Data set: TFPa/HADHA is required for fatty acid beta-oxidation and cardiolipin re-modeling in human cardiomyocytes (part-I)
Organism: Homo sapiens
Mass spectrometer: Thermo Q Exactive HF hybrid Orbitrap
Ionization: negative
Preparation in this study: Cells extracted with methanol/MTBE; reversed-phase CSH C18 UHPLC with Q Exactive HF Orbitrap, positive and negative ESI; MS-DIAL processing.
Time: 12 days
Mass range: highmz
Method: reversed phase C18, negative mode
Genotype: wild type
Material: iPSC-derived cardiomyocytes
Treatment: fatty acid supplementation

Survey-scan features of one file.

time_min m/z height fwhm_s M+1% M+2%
8.90 1413.979 5.0e4 4 69 30
8.90 1679.966 4.9e4 7 - -
8.90 1612.993 4.9e4 4 - -
8.90 1684.002 4.2e4 2 91 92
8.90 1630.995 3.3e4 4 - -
8.90 1675.996 3.1e4 5 - -
8.90 1715.947 2.6e4 1 - -
8.90 1692.984 2.4e4 4 96 63
8.90 1695.953 2.1e4 2 - -
8.90 1708.012 1.9e4 2 - -
8.90 1270.870 1.9e4 3 - -
8.90 1625.933 1.8e4 2 - -
8.90 1770.966 1.7e4 1 - -
8.90 1460.003 1.4e5 7 89 -
8.90 1610.993 1.2e5 5 - -
8.90 1642.933 7.5e4 5 - -
8.90 1666.978 7.3e4 5 - -
8.90 1594.001 5.6e4 4 92 -
8.90 1669.958 4.5e4 5 - -
8.90 1732.991 3.0e4 2 - -
8.90 1633.961 3.0e4 1 - -
8.90 1739.973 2.5e4 1 - -
8.90 1743.961 2.3e4 2 - -
8.90 1567.005 2.2e4 2 - -
8.90 1699.931 2.0e4 2 - -
8.90 1766.980 2.0e4 1 - -
8.90 1728.922 1.8e4 2 - -
8.91 1672.961 2.0e4 3 - -
8.93 1439.998 7.4e4 6 89 40
8.93 1462.010 6.9e4 8 - -
8.93 1486.020 4.0e4 5 - -
8.96 1611.373 2.7e4 3 87 54
8.96 1620.406 2.3e4 3 63 38
8.96 1639.393 2.2e4 3 57 37
8.96 1463.005 3.9e4 8 - -
8.96 1487.021 3.5e4 5 - -
8.97 1637.394 4.1e4 3 74 -
8.97 1350.954 3.0e4 7 - -
8.97 1634.394 2.6e4 3 151 -
8.97 1608.377 2.3e4 3 141 -
8.97 1467.019 8.2e4 5 - -
8.97 1409.989 4.2e4 5 92 -
8.97 1488.004 3.7e4 6 - -
8.97 1610.376 3.4e4 3 - -
8.97 1619.403 2.1e4 3 - -
8.98 1466.015 8.1e4 5 - -
8.98 1468.021 3.7e4 6 - -
8.98 1489.000 2.9e4 5 - -
9.01 1437.008 4.4e4 9 - -
9.01 1349.951 4.2e4 7 - -
9.01 1492.034 3.2e4 5 93 -
9.01 1554.043 2.1e4 5 - -
9.01 1457.990 2.1e4 6 - -
9.01 1533.058 1.8e4 6 19 -
9.03 1532.055 5.1e4 8 - -
9.05 1530.045 1.3e5 6 94 -
9.05 1553.034 4.1e4 5 - -
9.05 1495.044 1.8e4 4 62 -
9.06 1378.977 2.6e4 5 - -
9.07 1377.972 7.0e4 5 - -
9.07 1397.948 6.6e4 6 78 -
9.07 1481.921 2.7e4 5 - -
9.07 1404.992 1.2e5 5 - -
9.07 1472.964 5.0e4 8 - -
9.07 1552.030 4.8e4 5 - -
9.08 1412.003 2.9e4 7 84 -
9.08 1506.944 2.3e4 2 - -
9.08 1507.937 8.2e4 6 108 75
9.08 1432.010 7.9e4 6 - -
9.08 1613.993 3.7e4 6 84 -
9.08 1521.060 2.8e4 7 - -
9.08 1482.923 2.6e4 5 83 -
9.08 1589.947 2.3e4 5 - -
9.08 1445.947 2.0e4 5 - -
9.08 1529.933 1.9e4 5 - -
9.08 1514.986 1.8e4 5 - -
9.08 1575.992 1.8e4 5 - -
9.09 1438.015 4.3e4 8 - -
9.10 1531.967 7.4e4 6 97 -
9.10 1513.974 3.4e4 6 - -
9.10 1405.996 3.3e4 5 - -
9.10 1439.019 3.1e4 7 - -
9.10 1492.957 3.0e4 5 - -
9.10 1522.062 2.9e4 6 - -
9.10 1590.939 2.6e4 4 - -
9.10 1637.970 2.5e4 3 - -
9.10 1272.885 2.4e4 5 - -
9.10 1698.959 1.9e4 4 - -
9.10 1446.950 1.9e4 3 - -
9.10 1528.932 1.8e4 4 - -
9.10 1433.013 1.8e4 5 - -
9.10 1641.999 1.8e4 2 - -
9.10 1607.971 2.3e4 4 - -
9.10 1642.971 2.2e4 1 - -
9.10 1465.946 1.7e4 2 - -
9.11 1591.920 3.0e4 6 108 -
9.11 1273.889 1.8e4 6 62 -
9.11 1602.013 1.8e4 6 88 -
9.12 1539.991 5.4e4 5 - -
9.12 1616.959 4.3e4 6 - -
9.12 1633.985 3.5e4 6 - -
9.12 1491.951 3.3e4 5 - -
9.12 1555.953 3.3e4 8 - -
9.12 1512.969 3.2e4 5 - -
9.12 1656.970 2.1e4 5 95 -
9.12 1493.960 1.9e4 4 - -
9.12 1497.974 7.7e4 7 - -
9.12 1719.967 1.7e4 3 - -
9.13 1459.030 3.8e4 6 - -
9.13 1573.962 2.4e4 7 99 -
9.13 1595.935 2.3e4 2 - -
9.13 1498.978 7.0e4 7 - -
9.13 1543.977 5.8e4 6 - -
9.13 1634.992 3.4e4 6 - -
9.13 1455.230 2.6e4 6 - -
9.13 1655.968 2.0e4 6 - -
9.13 1636.973 1.9e4 8 - -
9.13 1628.005 1.8e4 6 - -
9.13 1681.973 1.8e4 7 - -
9.14 1579.984 7.1e4 7 71 56
9.14 1538.987 6.6e4 6 - -
9.14 1640.009 6.5e4 6 93 -
9.14 1551.984 6.3e4 5 90 66
9.14 1544.983 5.7e4 6 48 -
9.14 1641.985 5.1e4 4 86 72
9.14 1625.983 4.0e4 6 94 -
9.14 1517.967 4.0e4 8 91 47
9.14 1582.968 2.9e4 5 - -
9.14 1540.995 2.8e4 6 87 -
9.14 1453.796 2.4e4 3 108 -
9.14 1608.985 2.1e4 10 - -
9.14 1589.985 2.1e4 2 - -
9.14 1515.986 2.0e4 6 - -
9.14 1618.931 4.3e4 7 112 -
9.14 1615.961 4.2e4 6 - -
9.14 1617.954 3.5e4 6 - -
9.14 1599.972 3.1e4 7 83 -
9.14 1661.010 2.7e4 7 109 82
9.14 1455.189 2.6e4 4 - -
9.14 1635.986 2.3e4 6 - -
9.14 1637.953 2.3e4 3 - -
9.14 1621.949 2.2e4 6 75 -
9.14 1601.945 1.7e4 4 - -
9.14 1682.984 1.7e4 4 - -
9.15 1676.896 1.8e4 2 - -
9.15 1576.929 1.9e4 7 - -
9.16 1523.991 5.8e4 5 - -
9.16 1578.003 5.1e4 5 89 -
9.16 1652.001 3.0e4 4 - -
9.16 1620.932 2.7e4 7 - -
9.16 1565.004 5.3e4 6 83 -
9.16 1644.951 3.1e4 7 97 83
9.16 1572.007 2.3e4 5 38 -
9.16 1481.251 1.9e4 5 - -
9.16 1324.916 1.7e4 2 - -
9.16 1584.016 1.3e5 5 - -
9.16 1569.999 4.6e4 5 - -
9.16 1607.994 2.5e4 6 - -
9.16 1486.030 1.9e4 5 56 -
9.16 1724.975 1.7e4 6 - -
9.17 1524.994 5.2e4 5 - -
9.17 1608.008 2.2e4 2 - -
9.18 1586.989 1.2e5 6 84 42
9.18 1571.002 4.0e4 5 - -
9.18 1606.003 3.8e4 5 84 -
9.18 1653.002 3.1e4 5 - -
9.18 1567.010 2.2e4 5 - -
9.18 1480.811 1.9e4 4 - -
9.18 1684.973 1.7e4 5 - -
9.18 1298.901 5.4e4 6 86 36
9.18 1610.037 4.3e4 4 - -
9.18 1666.023 4.1e4 5 94 66
9.18 1660.004 3.4e4 5 - -
9.18 1485.046 3.0e4 5 - -
9.18 1668.994 2.6e4 6 103 73
9.18 1266.942 2.2e4 5 - -
9.18 1550.009 1.8e4 6 - -
9.18 1604.011 1.8e4 3 86 -
9.19 1510.057 4.2e4 5 26 -
9.20 1611.037 3.7e4 5 60 -
9.20 1613.012 3.2e4 5 - -
9.20 1267.947 1.7e4 5 - -
9.20 1668.010 1.7e4 3 - -
9.20 1551.014 1.8e4 5 - -
9.23 1292.958 2.3e4 5 94 71
9.24 1442.014 2.2e4 7 - -
9.25 1464.029 3.5e4 6 58 -
9.25 1222.914 2.7e4 6 91 68
9.26 1443.019 2.1e4 7 - -
9.27 1710.414 1.8e4 3 - -
9.28 1463.025 4.4e4 6 - -
9.29 1532.061 2.7e4 13 - -
9.29 1488.036 1.9e4 11 - -
9.34 1533.066 2.6e4 9 44 -
9.35 1352.971 2.2e4 6 47 17
9.37 1351.967 2.8e4 6 - -
9.37 1507.967 3.5e4 5 95 -
9.37 1439.023 2.0e4 6 - -
9.38 1399.965 7.6e4 6 85 52
9.38 1483.938 3.4e4 5 108 79
9.39 1408.013 2.9e4 5 - -
9.40 1511.956 4.3e4 6 - -
9.40 1474.982 2.8e4 7 - -
9.40 1519.981 1.9e4 6 - -
9.41 1510.957 5.3e4 6 - -
9.41 1440.032 1.8e4 8 - -
9.41 1514.987 1.7e4 5 96 -
9.41 1512.957 2.3e4 6 60 -
9.42 1509.958 4.8e4 6 - -
9.42 1533.999 4.4e4 5 93 -
9.42 1535.976 4.0e4 7 123 102
9.42 1523.073 2.7e4 8 92 -
9.45 1560.019 3.6e4 6 98 -
9.45 1500.998 1.9e4 6 - -
9.46 1562.000 2.4e4 7 151 -
9.46 1505.031 1.0e5 6 - -
9.46 1485.054 4.5e4 6 - -
9.47 1504.027 1.2e5 6 - -
9.50 1508.061 1.0e5 6 - -
9.50 1510.067 4.6e4 6 37 11
9.50 1532.052 2.1e4 6 - -
9.51 1509.066 9.4e4 6 - -
9.51 1530.044 3.8e4 6 - -
9.52 1531.048 3.3e4 6 - -
9.53 1784.433 1.8e4 3 - -
9.54 1785.434 1.8e4 3 74 -
9.57 1300.918 2.5e4 5 91 -
9.72 1406.014 5.6e4 5 86 39
9.72 1454.012 4.6e4 7 - -
9.72 1427.997 2.2e4 6 81 -
9.75 1432.030 1.1e5 6 89 39
9.75 1455.016 4.1e4 6 - -
9.77 1458.045 1.0e5 6 91 44
9.77 1480.029 4.0e4 7 95 -
9.79 1484.060 4.3e4 6 - -
9.80 1506.042 1.8e4 7 - -
9.81 1485.064 3.6e4 7 51 -
10.05 1408.028 2.4e4 5 75 40
10.36 1214.037 2.8e4 4 86 -
10.66 1675.221 2.8e4 6 105 62
10.66 1240.051 1.9e4 4 87 -
10.73 1216.052 5.3e4 4 82 45
10.90 1555.232 3.3e4 5 - -
10.93 1554.228 2.8e4 5 - -
10.93 1556.235 1.9e4 5 - -
11.10 1218.068 3.2e4 3 88 41
11.42 1329.093 4.4e4 34 68 -
11.42 1249.937 2.8e4 10 - -
11.42 1295.955 2.2e4 46 - -
11.42 1373.142 2.5e4 11 - -
11.43 1370.137 5.9e4 22 114 79
11.43 1247.934 3.8e4 10 111 -
11.43 1225.917 2.4e4 10 - -
11.43 1294.953 2.3e4 10 - -
11.43 1250.939 1.9e4 10 47 -
11.43 1222.914 7.4e4 11 98 -
11.43 1328.091 3.7e4 23 - -
11.43 1205.890 2.5e4 10 - -
11.44 1207.892 1.8e4 10 62 -
11.44 1337.000 1.7e4 33 107 -
11.45 1224.917 4.7e4 11 - -
11.58 1343.186 1.8e4 4 - -
11.60 1344.194 2.2e4 4 - -
11.75 1388.223 1.9e4 8 - -
11.76 1389.228 2.2e4 7 - -
11.79 1223.998 3.0e4 3 92 -
11.80 1446.182 2.2e4 3 91 49
11.81 1472.197 2.0e4 3 92 65
11.84 1468.166 2.3e4 3 104 63
11.86 1494.182 2.3e4 3 91 54
11.89 1410.246 2.7e4 2 110 -
11.90 1546.208 1.7e4 3 107 -
11.91 1300.005 4.6e4 2 98 69
11.91 1310.034 2.4e4 3 109 53
11.96 1471.184 1.1e5 2 57 21
11.96 1496.202 5.2e4 2 - -
11.96 1443.278 2.9e4 4 - -
11.96 1458.295 3.0e4 6 - -
11.97 1445.173 1.2e5 3 52 19
11.97 1470.181 9.8e4 2 - -
11.97 1497.203 5.8e4 2 59 22
11.97 1444.283 1.9e4 5 - -
11.97 1457.292 4.3e4 4 - -
11.97 1221.982 7.1e4 2 79 25
11.97 1442.275 2.6e4 4 - -
11.98 1456.288 4.0e4 4 - -
11.98 1260.892 3.2e4 11 63 -
11.98 1284.887 2.7e4 6 - -
11.98 1523.210 2.4e4 3 - -
11.98 1371.948 1.8e4 13 - -
11.98 1216.855 1.7e4 10 67 51
11.99 1258.892 3.2e4 10 101 -
11.99 1297.951 3.2e4 7 - -
11.99 1548.228 2.1e4 2 103 -
12.02 1459.304 1.9e4 3 50 -
12.04 1212.064 3.2e4 2 103 89
12.04 1325.013 2.0e4 2 85 51
12.04 1236.106 1.0e5 2 97 51
12.04 1297.987 8.8e4 2 90 82
12.04 1222.090 4.1e4 2 106 46
12.05 1472.198 3.2e4 2 104 54
12.05 1498.218 3.1e4 2 126 70
12.05 1566.232 1.9e4 2 - -
12.06 1591.246 2.0e4 2 95 59
12.07 1252.905 3.3e4 13 116 -
12.07 1372.946 2.2e4 13 - -
12.07 1565.228 2.0e4 2 - -
12.07 1282.877 4.1e4 13 - -
12.07 1524.350 2.0e4 2 102 74
12.07 1609.253 2.0e4 2 121 100
12.07 1516.642 1.9e4 13 128 83
12.07 1502.627 1.8e4 12 111 -
12.09 1373.948 2.0e4 12 - -
12.09 1258.128 1.0e5 2 113 57
12.12 1208.892 7.4e4 11 - -
12.12 1251.948 6.9e4 15 - -
12.12 1339.999 5.2e4 12 - -
12.12 1545.677 4.6e4 11 - -
12.12 1242.871 4.4e4 8 110 -
12.12 1302.153 2.7e4 2 108 -
12.12 1269.891 2.6e4 7 64 -
12.12 1284.081 2.5e4 6 - -
12.12 1530.657 2.3e4 2 - -
12.12 1254.902 2.3e4 13 - -
12.12 1245.867 2.2e4 8 - -
12.12 1210.921 2.2e4 10 52 -
12.12 1353.127 1.8e4 2 - -
12.12 1593.272 1.8e4 2 137 -
12.12 1288.907 1.8e4 7 57 -
12.12 1294.951 1.3e5 15 95 63
12.12 1310.920 2.5e4 4 - -
12.12 1278.107 2.4e4 1 60 -
12.12 1267.925 2.4e4 9 - -
12.12 1210.245 2.2e4 4 103 -
12.12 1547.235 2.1e4 4 - -
12.12 1383.002 2.0e4 18 75 -
12.12 1322.058 2.0e4 1 - -
12.12 1376.980 1.9e4 10 - -
12.12 1358.134 1.8e4 6 - -
12.12 1373.968 1.7e4 8 100 -
12.13 1465.048 2.4e4 15 - -
12.13 1489.200 1.7e4 7 54 -
12.14 1308.153 7.3e4 2 47 20
12.14 1255.275 1.8e4 3 - -
12.15 1375.147 4.6e4 9 33 -
12.15 1544.242 2.5e4 4 - -
12.15 1531.661 2.3e4 9 - -
12.15 1496.138 2.0e4 2 - -
12.15 1504.143 2.0e4 7 - -
12.15 1546.198 1.9e4 3 - -
12.15 1207.891 1.3e5 11 - -
12.15 1338.997 9.4e4 13 - -
12.15 1558.689 4.9e4 10 106 -
12.15 1544.674 4.0e4 11 - -
12.15 1209.906 3.8e4 15 - -
12.15 1244.868 3.2e4 7 - -
12.15 1265.920 3.1e4 6 94 -
12.15 1546.680 2.9e4 11 - -
12.15 1354.993 2.3e4 7 - -
12.15 1375.977 2.1e4 8 - -
12.15 1544.193 1.7e4 2 - -
12.16 1560.696 3.3e4 10 - -
12.16 1505.155 1.8e4 5 - -
12.16 1266.853 1.7e4 6 - -
12.17 1286.916 5.2e4 11 - -
12.17 1241.869 4.3e4 10 - -
12.17 1363.161 3.5e4 1 66 37
12.17 1311.937 3.2e4 11 75 -
12.17 1268.888 2.5e4 6 - -
12.17 1362.162 2.4e4 2 - -
12.17 1399.031 2.0e4 7 - -
12.18 1233.984 2.9e4 15 77 -
12.18 1285.915 7.3e4 11 - -
12.18 1347.176 3.6e4 2 - -
12.18 1310.929 2.9e4 2 - -
12.18 1227.944 2.2e4 13 - -
12.18 1267.309 1.9e4 5 - -
12.19 1371.217 5.7e4 2 - -
12.19 1346.175 2.7e4 2 - -
12.20 1356.202 3.4e4 2 100 -
12.20 1318.013 6.1e4 13 - -
12.20 1252.290 2.9e4 4 80 -
12.20 1309.899 2.2e4 15 - -
12.20 1574.710 2.0e4 11 - -
12.20 1565.204 1.8e4 10 - -
12.20 1587.723 7.8e4 7 - -
12.20 1307.968 3.6e4 8 119 -
12.20 1252.967 3.3e4 7 48 -
12.20 1373.431 3.1e4 1 - -
12.20 1568.447 2.9e4 2 119 89
12.20 1546.198 2.7e4 1 - -
12.20 1276.967 2.0e4 11 - -
12.21 1573.706 3.5e4 7 - -
12.21 1596.476 3.3e4 2 133 80
12.21 1254.265 2.2e4 8 - -
12.21 1490.071 1.9e4 12 - -
12.21 1281.322 1.8e4 5 - -
12.21 1793.392 1.7e4 7 - -
12.21 1239.038 7.2e4 7 60 -
12.21 1478.125 6.9e4 16 - -
